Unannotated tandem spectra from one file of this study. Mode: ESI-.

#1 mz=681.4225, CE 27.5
# ++++ >50%
162.068; 477.359
# +++ 15-50%
59.013; 177.091; 459.348; 478.362
# ++ 4-15%
71.013; 415.357; 460.351

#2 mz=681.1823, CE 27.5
# ++++ >50%
125.023; 301.072
# +++ 15-50%
57.033
# ++ 4-15%
160.016; 302.075

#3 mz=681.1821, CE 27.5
# ++++ >50%
137.023
# +++ 15-50%
93.033
# ++ 4-15%
59.012; 87.007; 147.044; 311.166; 351.109

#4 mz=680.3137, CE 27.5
# ++++ >50%
61.987
# ++ 4-15%
59.013; 160.016; 175.039

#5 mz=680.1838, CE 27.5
# ++++ >50%
108.021; 152.011
# +++ 15-50%
193.050; 313.035; 314.039; 343.082; 344.086; 429.104; 447.115; 662.168; 680.183
# ++ 4-15%
59.013; 71.013; 72.992; 85.028; 87.008; 93.033; 99.008; 109.029; 113.024; 121.028; 134.036; 137.023; 147.044; 153.018; 173.047; 175.040; 179.033; 232.061; 250.072; 285.041; 286.044; 328.058; 329.062; 622.154; 663.170

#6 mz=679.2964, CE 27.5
# ++++ >50%
134.036; 193.050
# ++ 4-15%
117.034; 149.060; 160.016; 175.039; 194.053; 679.303

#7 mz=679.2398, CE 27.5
# ++++ >50%
121.029
# ++ 4-15%
239.108

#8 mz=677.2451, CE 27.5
# ++++ >50%
677.245
# +++ 15-50%
59.013; 71.013; 85.028; 113.023; 119.049; 145.029; 163.039; 267.072; 413.109; 531.208
# ++ 4-15%
72.992; 75.007; 87.008; 89.023; 95.012; 96.959; 99.007; 117.034; 123.081; 193.050; 237.149; 249.062; 281.139; 532.212; 659.164
# + <4%
57.033; 61.987; 73.028; 93.033; 123.044; 134.037; 135.044; 149.023; 149.060; 171.117

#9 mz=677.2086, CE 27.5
# ++++ >50%
134.036; 193.050
# ++ 4-15%
59.013; 99.007; 117.033; 149.060; 160.016; 175.040; 194.053; 531.210

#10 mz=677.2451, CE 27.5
# ++++ >50%
677.245
# +++ 15-50%
59.013; 71.013; 85.028; 113.023; 119.049; 145.029; 163.039; 267.072; 413.109; 531.208
# ++ 4-15%
72.992; 75.007; 87.008; 89.023; 95.012; 96.959; 99.007; 117.034; 123.081; 193.050; 237.149; 249.062; 281.139; 532.212; 659.164
# + <4%
57.033; 61.987; 73.028; 93.033; 123.044; 134.037; 135.044; 149.023; 149.060; 171.117

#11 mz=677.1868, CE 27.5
# ++++ >50%
147.044; 333.098
# +++ 15-50%
137.023; 148.052; 192.042
# ++ 4-15%
53.896; 105.033; 119.049; 121.029; 123.044; 163.038; 191.035; 240.130; 334.100; 541.945

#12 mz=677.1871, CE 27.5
# ++++ >50%
147.044; 333.098
# +++ 15-50%
134.036; 137.023; 148.052; 163.039; 191.034; 192.042; 193.050; 343.083
# ++ 4-15%
59.012; 71.012; 85.028; 87.007; 91.054; 103.054; 105.034; 119.049; 121.028; 122.036; 133.029; 139.039; 161.023; 175.039; 215.071; 289.108; 313.036; 334.101; 344.082

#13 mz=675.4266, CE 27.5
# ++++ >50%
59.013

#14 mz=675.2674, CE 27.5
# ++++ >50%
343.082; 643.240; 675.269
# +++ 15-50%
59.013; 122.060; 125.023; 137.024; 147.044; 152.071; 166.026; 167.034; 209.118; 210.121; 301.120; 313.036; 319.130; 416.162; 555.188; 587.195; 599.251; 631.182; 657.154
# ++ 4-15%
61.987; 71.013; 87.007; 111.044; 165.019; 193.051; 194.021; 221.008; 342.075; 557.242; 581.235; 585.199; 644.242; 658.160

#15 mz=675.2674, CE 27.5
# ++++ >50%
343.082; 643.240; 675.269
# +++ 15-50%
59.013; 122.060; 125.023; 137.024; 147.044; 152.071; 166.026; 167.034; 209.118; 210.121; 301.120; 313.036; 319.130; 416.162; 555.188; 587.195; 599.251; 631.182; 657.154
# ++ 4-15%
61.987; 71.013; 87.007; 111.044; 165.019; 193.051; 194.021; 221.008; 342.075; 557.242; 581.235; 585.199; 644.242; 658.160

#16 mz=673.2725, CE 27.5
# ++++ >50%
59.013; 423.151; 673.269
# +++ 15-50%
71.013; 161.045; 223.134; 249.113
# ++ 4-15%
57.033; 73.028; 85.028; 87.008; 89.023; 99.008; 101.023; 113.023; 161.096; 161.133; 163.112; 187.112; 189.092; 205.122; 207.102; 267.124; 344.085; 424.154
# + <4%
83.012; 107.049; 209.117; 300.022; 314.040; 329.064; 330.068; 331.072; 343.080

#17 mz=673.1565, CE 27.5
# ++++ >50%
201.055; 202.063; 209.118; 343.082; 629.166
# +++ 15-50%
59.012; 85.028; 147.044; 173.060; 187.039; 214.063; 215.107; 227.129; 241.087; 243.102; 285.077; 287.093; 313.036; 342.074; 585.177; 630.169; 673.150
# ++ 4-15%
71.013; 87.007; 111.008; 128.011; 129.018; 137.023; 186.068; 247.061; 257.130; 312.028; 327.050; 328.059; 359.281; 360.282

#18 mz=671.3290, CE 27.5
# ++++ >50%
108.021; 152.011; 671.328
# +++ 15-50%
109.029; 153.019; 373.259
# + <4%
85.028; 87.007; 134.036; 171.102; 193.050

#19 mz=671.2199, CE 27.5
# ++++ >50%
108.021; 152.011; 671.220
# ++ 4-15%
59.013; 109.029; 153.018; 163.039; 429.104; 447.114

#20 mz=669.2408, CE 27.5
# ++++ >50%
59.013; 419.120; 669.239
# +++ 15-50%
71.013; 85.028; 87.007; 99.008; 101.023; 109.028; 125.024; 161.096; 187.112; 193.050; 205.123; 223.134; 249.113; 267.124; 315.072
# ++ 4-15%
57.033; 73.028; 75.007; 89.023; 93.033; 97.028; 107.049; 113.023; 134.036; 135.044; 153.019; 161.045; 161.132; 163.112; 173.045; 189.092; 191.055; 207.102

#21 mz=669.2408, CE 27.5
# ++++ >50%
59.013; 419.120; 669.239
# +++ 15-50%
71.013; 85.028; 87.007; 99.008; 101.023; 109.028; 125.024; 161.096; 187.112; 193.050; 205.123; 223.134; 249.113; 267.124; 315.072
# ++ 4-15%
57.033; 73.028; 75.007; 89.023; 93.033; 97.028; 107.049; 113.023; 134.036; 135.044; 153.019; 161.045; 161.132; 163.112; 173.045; 189.092; 191.055; 207.102

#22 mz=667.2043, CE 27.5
# ++++ >50%
333.098; 343.082
# +++ 15-50%
188.047; 198.068; 227.107; 245.118; 289.109; 313.036
# ++ 4-15%
59.012; 71.013; 87.008; 146.036; 147.044; 159.044; 161.060; 172.052; 173.060; 175.040; 187.040; 187.076; 189.056; 189.091; 197.060; 201.055; 201.092; 204.078; 215.071; 216.078; 217.123; 229.087; 243.102; 285.041; 287.092; 328.059; 334.101; 344.086

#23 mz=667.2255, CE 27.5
# ++++ >50%
667.224
# +++ 15-50%
59.013; 71.013; 85.028; 113.023; 134.036; 137.023; 193.050; 491.177
# ++ 4-15%
72.992; 75.007; 87.008; 93.033; 95.013; 99.008; 137.096; 147.044; 160.016; 161.024; 175.039; 179.107; 181.086; 249.061; 267.072; 333.098; 443.120; 649.210
# + <4%
57.033; 73.028; 89.023; 133.029; 149.060; 163.040; 175.024; 197.118; 492.181

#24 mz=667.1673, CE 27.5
# ++++ >50%
59.013
# ++ 4-15%
213.149

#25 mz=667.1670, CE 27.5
# ++++ >50%
108.021; 152.011; 160.016; 667.167
# +++ 15-50%
134.036; 153.019; 161.024; 175.039
# ++ 4-15%
59.012; 69.888; 109.029; 132.021; 133.029; 135.044; 193.050; 299.056; 491.119
# + <4%
125.023; 149.060; 284.033

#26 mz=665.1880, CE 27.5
# ++++ >50%
59.013; 87.008; 119.049; 121.029; 134.036; 137.023; 147.044; 163.039; 193.050
# +++ 15-50%
71.013; 85.028; 89.023; 93.033; 99.008; 109.028; 113.023; 135.044; 138.019; 145.029; 149.060; 159.044; 164.042; 172.052; 173.059; 175.039; 187.076; 189.055; 201.055; 201.092; 215.070; 218.021; 219.029; 243.103; 245.044; 267.072; 647.179

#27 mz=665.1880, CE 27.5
# ++++ >50%
227.107; 333.098
# +++ 15-50%
188.047; 198.068; 245.118; 255.029; 284.033; 289.108; 621.147
# ++ 4-15%
59.013; 71.012; 113.023; 146.036; 147.044; 159.044; 165.039; 172.052; 173.059; 187.039; 187.076; 189.055; 189.092; 197.060; 201.056; 201.091; 204.079; 215.070; 216.079; 217.123; 227.035; 243.102; 244.108; 285.040; 287.092; 334.103; 415.145

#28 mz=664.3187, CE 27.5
# ++++ >50%
61.987

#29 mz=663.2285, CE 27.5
# ++++ >50%
267.072; 413.109; 663.231
# +++ 15-50%
59.013; 71.013; 75.007; 85.028; 87.007; 113.023; 119.049; 134.036; 145.029; 149.060; 163.039; 193.050; 249.061; 517.191
# ++ 4-15%
57.033; 72.992; 89.023; 99.008; 101.023; 117.034; 121.028; 137.024; 147.044; 148.051; 161.023; 175.039; 189.018; 192.042; 201.092; 313.035; 343.082; 414.113; 645.164

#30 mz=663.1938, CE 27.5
# ++++ >50%
134.036; 193.050
# ++ 4-15%
59.013; 117.034; 149.060; 160.016; 175.039; 194.053

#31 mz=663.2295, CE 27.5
# ++++ >50%
267.072; 517.192; 663.230
# +++ 15-50%
59.013; 71.013; 75.008; 85.028; 87.008; 113.023; 119.049; 145.029; 163.039; 249.061; 413.109
# ++ 4-15%
57.033; 72.992; 89.023; 95.013; 99.008; 117.033; 134.036; 147.044; 149.024; 160.015; 193.050; 205.123; 240.079; 255.103; 268.038; 268.075; 283.062; 518.196
# + <4%
161.024; 175.024; 395.098; 455.192

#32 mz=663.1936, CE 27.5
# ++++ >50%
134.036; 193.050
# ++ 4-15%
59.013; 117.034; 149.060; 160.016; 175.039; 194.053

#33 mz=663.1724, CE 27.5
# ++++ >50%
61.987; 333.099
# +++ 15-50%
59.013; 147.044; 217.123; 289.109
# ++ 4-15%
57.033; 71.013; 85.029; 87.007; 101.023; 113.024; 119.049; 121.029; 123.045; 134.036; 137.024; 145.029; 146.036; 148.052; 149.059; 162.067; 173.060; 175.039; 191.034; 192.042; 193.050; 245.117; 261.112; 281.122; 290.112; 299.020; 329.067; 334.101; 413.168; 663.180

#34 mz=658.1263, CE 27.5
# ++++ >50%
300.028; 595.130
# +++ 15-50%
255.030; 271.025; 596.134
# ++ 4-15%
151.003; 243.029; 301.033

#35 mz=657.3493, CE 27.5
# ++++ >50%
108.021; 152.011; 657.352
# +++ 15-50%
109.029; 134.036; 153.019; 193.050; 209.118; 359.280
# ++ 4-15%
59.012; 71.013; 85.028; 150.068; 211.134; 495.369
# + <4%
87.007; 95.013; 175.039; 210.121

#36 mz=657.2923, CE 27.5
# ++++ >50%
209.118; 211.134; 639.279; 657.286
# +++ 15-50%
59.013; 71.013; 213.091; 241.087; 551.301; 569.312; 613.300
# ++ 4-15%
87.007; 93.033; 134.036; 147.044; 173.059; 183.138; 186.068; 193.050; 197.059; 199.076; 201.054; 201.092; 210.121; 211.075; 225.055; 227.127; 253.092; 269.082; 357.168; 383.183; 426.202; 541.312; 570.317; 595.296; 640.285

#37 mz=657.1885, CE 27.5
# ++++ >50%
108.021; 152.011; 315.072
# +++ 15-50%
109.029; 153.018
# ++ 4-15%
316.075

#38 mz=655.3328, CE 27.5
# ++++ >50%
108.021; 152.011; 209.118; 655.333
# +++ 15-50%
87.007; 109.029; 147.044; 153.019; 297.040; 313.071; 357.265
# ++ 4-15%
59.013; 71.013; 85.028; 105.033; 119.049; 121.028; 130.998; 137.024; 148.052; 191.034; 192.042; 211.133; 218.022; 255.030; 269.045; 283.025; 298.048; 313.035; 419.041; 646.238
# + <4%
93.033; 101.023; 163.039; 210.122; 646.738

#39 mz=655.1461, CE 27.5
# ++++ >50%
313.035; 313.072; 343.082; 655.146
# +++ 15-50%
255.030; 269.046; 283.025; 297.040; 298.047; 328.058
# ++ 4-15%
59.013; 71.013; 87.008; 134.036; 137.024; 147.044; 192.042; 193.050; 209.118; 211.134; 225.112; 254.022; 270.017; 285.040; 299.054; 314.039; 314.076; 327.051; 344.086
# + <4%
113.023; 163.039; 183.138; 227.035; 239.035; 284.030; 637.321

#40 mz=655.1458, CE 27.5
# ++++ >50%
313.036; 655.146
# +++ 15-50%
87.007; 147.044; 209.118; 328.059; 343.082
# ++ 4-15%
59.012; 71.013; 108.021; 119.049; 121.029; 130.998; 137.023; 148.052; 191.034; 192.042; 211.134; 227.128; 270.017; 283.026; 285.041; 297.040; 298.048; 313.072; 327.051; 344.085
# + <4%
91.054; 218.022; 226.027; 242.022; 314.039; 361.035; 403.046; 419.078; 646.234
